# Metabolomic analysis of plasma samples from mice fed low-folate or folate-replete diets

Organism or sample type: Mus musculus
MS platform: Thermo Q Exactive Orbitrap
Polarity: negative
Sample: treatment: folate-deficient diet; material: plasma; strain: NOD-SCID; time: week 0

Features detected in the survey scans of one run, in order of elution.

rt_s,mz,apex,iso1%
395,217.072,4.9e4,-
395,319.068,4.5e4,-
396,256.156,5.7e4,-
396,170.083,5.0e4,-
397,392.127,1.1e5,-
397,233.925,7.0e4,-
397,142.051,6.6e4,-
397,273.062,6.2e4,-
397,414.109,5.0e4,-
397,185.057,4.8e4,-
397,331.029,4.7e4,-
398,136.992,6.2e4,-
398,411.090,5.7e4,-
398,150.068,5.0e4,-
398,361.038,4.8e4,-
398,439.016,4.3e4,-
399,215.093,9.9e4,-
399,194.057,8.1e4,-
399,343.993,5.3e4,-
400,126.020,4.0e5,-
400,292.892,1.1e5,-
400,305.071,7.7e4,-
400,82.030,6.9e4,-
400,265.148,6.9e4,-
402,249.008,2.6e5,12
402,317.996,1.1e5,-
402,395.974,7.0e4,-
402,169.062,4.9e4,-
402,145.062,4.6e4,-
403,286.130,1.1e5,-
403,173.082,6.7e4,-
403,295.096,6.5e4,-
404,242.079,2.4e5,11
404,127.051,5.1e4,-
405,105.936,4.0e5,-
405,180.053,7.4e4,-
405,135.945,5.2e4,-
406,125.028,6.5e4,-
406,318.997,6.3e4,-
406,145.051,4.4e4,-
408,376.935,2.9e5,19
408,298.957,1.7e5,-
408,124.986,1.3e5,-
408,300.987,1.2e5,-
408,79.957,1.2e5,-
408,116.035,6.8e4,-
408,131.035,5.7e4,-
408,454.912,5.5e4,-
408,222.013,4.8e4,-
409,223.028,3.0e5,-
409,308.078,1.2e5,-
410,327.130,1.8e5,-
410,223.009,1.6e5,-
410,185.043,1.6e5,-
410,125.991,1.5e5,-
410,345.013,1.0e5,-
410,247.063,9.5e4,-
410,113.025,8.1e4,-
410,267.035,7.3e4,-
410,225.036,7.2e4,-
410,367.038,7.0e4,-
410,222.890,5.5e4,-
410,336.080,4.6e4,-
411,173.057,1.3e5,-
411,202.969,6.7e4,-
411,203.068,6.0e4,-
411,116.929,5.8e4,-
411,224.888,5.4e4,-
411,378.931,5.4e4,-
411,249.150,5.4e4,-
411,147.050,4.5e4,-
412,294.766,2.4e5,-
412,167.035,1.4e5,-
412,101.025,1.2e5,-
412,234.934,1.2e5,-
412,301.006,5.9e4,-
412,365.136,5.8e4,-
412,225.969,4.7e4,-
412,313.152,4.3e4,-
413,199.098,2.2e5,-
413,236.932,8.3e4,-
413,124.955,5.6e4,-
413,377.143,4.7e4,-
415,93.046,3.8e5,7
415,130.051,2.4e5,-
415,369.062,2.1e5,17
415,292.768,1.6e5,-
415,278.125,1.6e5,-
415,159.018,5.3e4,-
416,242.104,3.2e5,-
416,231.088,1.4e5,-
416,155.108,9.8e4,-
416,247.029,6.1e4,-
416,227.794,5.1e4,-
417,179.002,7.9e4,-
417,373.079,5.5e4,-
418,153.031,5.1e5,6
418,216.099,3.4e5,-
418,265.045,2.0e5,-
418,302.125,1.1e5,-
418,173.093,9.8e4,-
418,183.041,5.0e4,-
418,305.037,4.4e4,-
419,146.083,5.5e5,7
419,102.056,1.9e5,-
419,185.869,5.7e4,-
419,228.932,4.4e4,-
421,203.835,5.2e5,-
421,156.944,8.9e4,-
421,220.937,6.0e4,-
422,229.109,3.4e5,12
422,207.830,2.2e5,-
422,174.955,1.9e5,-
422,230.104,1.4e5,-
422,285.062,7.1e4,-
423,173.958,3.2e5,18
423,155.947,1.5e5,15
423,233.925,8.0e4,-
423,569.166,6.5e4,-
423,187.867,5.5e4,-
423,320.048,5.0e4,-
423,216.125,4.8e4,-
423,312.012,4.6e4,-
424,161.010,1.2e5,-
424,320.896,5.9e4,-
424,234.922,5.7e4,-
424,204.914,5.4e4,-
425,179.057,2.2e5,-
425,280.903,6.4e4,-
425,287.041,5.9e4,-
426,315.193,1.4e5,16
426,298.914,9.3e4,-
426,233.078,7.9e4,-
426,188.940,6.1e4,-
426,327.160,5.1e4,-
426,215.068,4.8e4,-
428,158.046,3.3e5,9
428,128.072,1.7e5,-
428,290.038,1.0e5,-
428,243.124,1.0e5,-
428,180.034,9.2e4,-
428,143.046,7.4e4,-
428,194.069,6.9e4,-
429,130.088,5.2e5,-
429,134.865,5.0e5,-
429,293.115,4.1e5,16
429,225.796,1.6e5,-
429,299.137,1.4e5,15
429,255.133,1.2e5,-
429,189.077,7.6e4,-
429,113.036,5.8e4,-
430,75.009,4.3e5,-
430,171.067,2.6e5,10
430,136.863,2.1e5,-
430,200.130,1.7e5,14
430,134.973,6.4e4,-
430,174.041,5.0e4,-
430,355.099,4.7e4,-
430,381.204,4.6e4,-
430,241.120,4.5e4,-
430,277.025,4.4e4,-
431,632.176,4.2e5,41
431,258.135,4.0e5,12
431,253.036,2.0e5,15
431,171.103,1.9e5,-
431,151.020,1.4e5,-
431,499.303,1.2e5,30
431,157.026,8.9e4,-
431,103.999,8.0e4,-
431,358.881,6.7e4,-
431,151.017,6.0e4,-
431,197.082,4.3e4,-
432,248.925,3.5e5,7
432,151.075,7.5e4,-
432,256.119,5.8e4,-
432,174.061,5.0e4,-
432,212.130,4.3e4,-
434,151.020,1.8e5,-
434,108.020,1.3e5,-
434,190.073,9.1e4,-
434,241.957,8.7e4,-
434,387.203,8.7e4,-
434,323.031,6.8e4,-
434,121.082,6.6e4,-
434,252.920,5.5e4,-
434,195.030,5.3e4,-
434,125.036,4.7e4,-
434,181.051,4.3e4,-
435,244.119,2.9e5,-
435,147.030,2.0e5,-
435,127.077,9.9e4,-
435,372.971,9.5e4,-
435,294.994,8.3e4,-
435,117.069,8.1e4,-
435,303.060,6.6e4,-
435,179.021,6.5e4,-
435,330.001,6.2e4,-
435,239.060,5.0e4,-
436,129.020,5.5e5,6
436,152.023,4.0e5,-
